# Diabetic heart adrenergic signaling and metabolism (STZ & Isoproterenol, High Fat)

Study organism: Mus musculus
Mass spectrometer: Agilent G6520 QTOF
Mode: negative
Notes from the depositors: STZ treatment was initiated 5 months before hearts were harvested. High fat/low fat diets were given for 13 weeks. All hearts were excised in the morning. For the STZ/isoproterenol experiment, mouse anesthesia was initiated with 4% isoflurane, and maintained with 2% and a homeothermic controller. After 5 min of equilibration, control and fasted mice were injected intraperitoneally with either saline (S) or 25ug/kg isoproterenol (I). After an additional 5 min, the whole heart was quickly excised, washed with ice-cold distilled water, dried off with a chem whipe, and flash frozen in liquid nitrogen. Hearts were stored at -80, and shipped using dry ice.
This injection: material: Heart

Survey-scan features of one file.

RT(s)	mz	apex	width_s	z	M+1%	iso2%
1164	365.229	8.7e2	37	-	-	-
1165	475.299	1.0e3	58	-	-	-
1165	197.958	1.0e3	20	-	-	-
1165	141.018	8.4e2	23	-	-	-
1165	275.108	7.9e2	22	-	-	-
1166	347.096	7.2e2	12	-	-	-
1167	491.263	1.0e3	19	-	-	-
1167	517.284	8.4e2	13	1	53	-
1168	505.278	8.8e2	29	-	-	-
1168	248.977	7.8e2	9	-	-	-
1168	195.032	7.8e2	23	-	-	-
1168	448.270	7.3e2	20	-	-	-
1168	431.279	6.9e2	31	-	-	-
1169	318.264	7.0e2	43	-	-	-
1169	138.941	6.9e2	18	-	-	-
1170	257.928	1.6e3	47	-	-	-
1170	290.909	1.1e3	9	-	-	-
1170	365.895	1.0e3	14	-	-	-
1170	249.041	9.7e2	27	-	-	-
1170	515.291	9.3e2	20	-	-	-
1170	297.823	7.2e2	24	-	-	-
1171	530.324	1.2e3	45	-	-	-
1171	491.270	1.1e3	56	-	-	-
1171	174.060	1.1e3	43	-	-	-
1171	278.155	1.0e3	24	-	-	-
1171	346.878	9.0e2	16	-	-	-
1172	477.275	1.2e3	8	-	-	-
1172	459.309	1.1e3	33	1	42	-
1172	337.899	1.0e3	26	-	-	-
1172	249.039	9.9e2	11	-	-	-
1172	260.920	9.3e2	43	-	-	-
1173	345.092	1.5e3	20	-	-	-
1173	364.239	1.3e3	79	-	-	-
1173	211.079	1.1e3	31	-	-	-
1173	274.056	1.1e3	18	-	-	-
1173	691.979	7.7e2	101	-	-	-
1173	464.275	7.6e2	16	-	-	-
1173	406.250	7.2e2	55	-	-	-
1174	416.272	1.4e3	52	-	-	-
1174	176.898	7.4e2	15	-	-	-
1175	501.267	1.2e3	46	-	-	-
1175	339.036	1.1e3	45	-	-	-
1175	250.982	9.1e2	11	-	-	-
1175	321.198	7.0e2	6	-	-	-
1177	465.259	7.7e2	10	-	-	-
1177	409.280	7.4e2	18	-	-	-
1178	515.283	9.9e2	12	-	-	-
1178	828.991	8.1e2	58	-	-	-
1178	330.921	8.1e2	20	-	-	-
1179	424.034	1.6e3	11	-	-	-
1179	134.048	7.7e2	9	-	-	-
1179	195.909	7.6e2	18	-	-	-
1180	1112.979	1.1e3	7	-	-	-
1181	253.021	7.6e2	8	-	-	-
1182	365.231	7.9e2	8	-	-	-
1182	673.361	7.0e2	58	-	-	-
1182	321.191	7.0e2	13	-	-	-
1183	174.061	9.6e2	8	-	-	-
1183	465.252	9.3e2	26	-	-	-
1184	416.277	8.9e2	13	-	-	-
1185	345.092	1.2e3	8	-	-	-
1185	938.996	8.9e2	153	-	-	-
1185	671.343	7.4e2	17	-	-	-
1186	352.860	1.1e3	52	-	-	-
1187	274.053	1.1e3	51	-	-	-
1187	477.274	1.1e3	7	-	-	-
1187	504.302	1.0e3	66	-	-	-
1187	505.290	8.4e2	8	-	-	-
1187	211.934	7.2e2	15	-	-	-
1187	506.300	7.0e2	13	-	-	-
1188	276.935	8.2e2	11	-	-	-
1188	418.230	6.9e2	9	-	-	-
1189	327.021	1.1e3	77	-	-	-
1189	515.285	9.4e2	29	1	50	-
1189	176.897	7.8e2	9	-	-	-
1190	138.940	9.8e2	87	-	-	-
1190	513.296	8.5e2	40	-	-	-
1190	828.997	7.1e2	15	-	-	-
1191	116.962	1.4e3	63	-	-	-
1191	477.270	1.2e3	30	-	-	-
1191	260.921	9.6e2	11	-	-	-
1191	177.042	7.2e2	12	-	-	-
1192	404.233	7.4e2	155	-	-	-
1193	161.842	7.6e2	25	-	-	-
1193	475.291	7.1e2	7	-	-	-
1194	250.979	8.0e2	18	-	-	-
1194	529.283	7.2e2	11	-	-	-
1195	459.303	7.9e2	10	-	-	-
1195	318.887	7.6e2	18	-	-	-
1195	517.287	6.8e2	17	-	-	-
1196	465.251	8.3e2	25	-	-	-
1197	491.264	1.0e3	11	-	-	-
1197	448.272	9.6e2	80	-	-	-
1197	112.939	8.7e2	10	-	-	-
1198	435.287	1.5e3	21	-	-	-
1199	198.904	7.7e2	36	-	-	-
1199	289.055	7.5e2	9	-	-	-
1200	335.904	1.1e3	21	-	-	-
1200	330.923	9.9e2	22	-	-	-
1200	211.932	7.1e2	25	-	-	-
1201	490.291	9.9e2	29	-	-	-
1201	958.236	6.9e2	6	-	-	-
1202	476.336	1.3e3	43	-	-	-
1202	459.310	1.1e3	9	-	-	-
1202	174.059	1.0e3	29	-	-	-
1202	338.896	8.9e2	29	-	-	-
1203	260.924	1.1e3	7	-	-	-
1203	367.886	7.7e2	27	-	-	-
1205	314.909	1.1e3	51	-	-	-
1205	297.824	8.9e2	31	-	-	-
1205	419.263	7.0e2	21	-	-	-
1205	1005.018	6.9e2	32	-	-	-
1206	278.155	8.8e2	92	-	-	-
1206	505.276	8.5e2	13	-	-	-
1206	828.990	8.1e2	136	-	-	-
1207	475.298	8.8e2	39	-	-	-
1207	197.903	7.8e2	17	-	-	-
1207	529.288	7.3e2	14	-	-	-
1208	263.007	1.6e3	66	-	-	-
1208	116.964	1.4e3	17	-	-	-
1208	253.018	7.4e2	5	-	-	-
1208	365.228	7.4e2	20	-	-	-
1210	459.308	8.2e2	23	-	-	-
1210	532.313	7.2e2	17	-	-	-
1211	499.281	6.9e2	30	-	-	-
1212	491.269	1.0e3	17	-	-	-
1212	432.267	8.7e2	93	-	-	-
1213	517.288	7.4e2	12	-	-	-
1214	278.157	1.0e3	12	-	-	-
1215	346.880	1.0e3	44	-	-	-
1215	116.930	8.8e2	13	-	-	-
1215	321.196	7.6e2	42	-	-	-
1216	230.918	8.9e2	78	-	-	-
1217	352.861	1.2e3	25	-	-	-
1217	491.274	9.7e2	9	-	-	-
1218	530.321	1.1e3	69	-	-	-
1219	116.961	1.6e3	8	-	-	-
1219	299.822	9.2e2	33	-	-	-
1219	529.294	7.1e2	5	-	-	-
1220	339.036	8.1e2	38	-	-	-
1221	476.330	9.8e2	10	-	-	-
1222	435.284	1.5e3	85	-	-	-
1223	318.261	8.9e2	15	-	-	-
1223	465.259	7.7e2	17	-	-	-
1223	297.822	7.7e2	6	-	-	-
1224	235.923	8.7e2	36	-	-	-
1224	216.917	8.0e2	24	-	-	-
1224	318.266	7.0e2	27	-	-	-
1225	211.080	1.0e3	9	-	-	-
1226	327.023	8.4e2	17	-	-	-
1226	283.266	7.2e2	32	-	-	-
1226	464.270	7.0e2	17	-	-	-
1227	380.908	7.6e2	13	-	-	-
1227	250.979	7.4e2	23	-	-	-
1227	470.258	7.0e2	35	-	-	-
1228	176.047	1.5e3	151	-	-	-
1228	212.931	8.2e2	45	-	-	-
1229	263.010	1.3e3	5	-	-	-
1229	274.056	1.2e3	5	-	-	-
1229	473.276	1.1e3	15	-	-	-
1230	346.875	7.7e2	6	-	-	-
1230	278.152	7.4e2	13	-	-	-
1231	476.334	1.2e3	44	-	-	-
1231	444.243	9.6e2	56	-	-	-
1232	442.870	8.9e2	55	-	-	-
1233	276.935	7.1e2	8	-	-	-
1233	475.292	7.1e2	11	-	-	-
1234	491.267	1.0e3	33	-	-	-
1234	318.887	9.0e2	56	-	-	-
1235	450.314	1.3e3	27	-	-	-
1237	423.276	1.6e3	85	-	-	-
1237	345.091	9.0e2	17	-	-	-
1237	422.013	7.5e2	8	-	-	-
1238	346.880	9.2e2	23	-	-	-
1238	195.033	7.5e2	50	-	-	-
1238	442.873	7.4e2	7	-	-	-
1239	462.274	1.3e3	48	-	-	-
1239	440.029	1.0e3	9	-	-	-
1240	420.011	1.2e3	12	-	-	-
1240	459.310	9.2e2	22	-	-	-
1240	177.897	7.6e2	6	-	-	-
1240	192.070	7.0e2	22	-	-	-
1242	159.894	6.8e2	21	-	-	-
1243	270.899	1.3e3	8	-	-	-
1243	249.039	8.2e2	20	-	-	-
1244	603.960	7.5e2	57	-	-	-
1245	192.913	1.1e3	21	-	-	-
1245	432.270	7.4e2	15	-	-	-
1245	283.264	7.4e2	38	-	-	-
1247	274.053	1.1e3	25	-	-	-
1247	459.303	8.5e2	19	-	-	-
1247	270.936	7.0e2	13	-	-	-
1248	330.926	1.3e3	8	-	-	-
1248	297.825	8.1e2	63	-	-	-
1249	176.981	6.9e2	14	-	-	-
1250	473.280	1.1e3	20	-	-	-
1250	211.079	8.4e2	26	-	-	-
1252	477.268	1.2e3	25	-	-	-
1252	338.897	1.2e3	53	-	-	-
1252	505.275	8.9e2	11	-	-	-
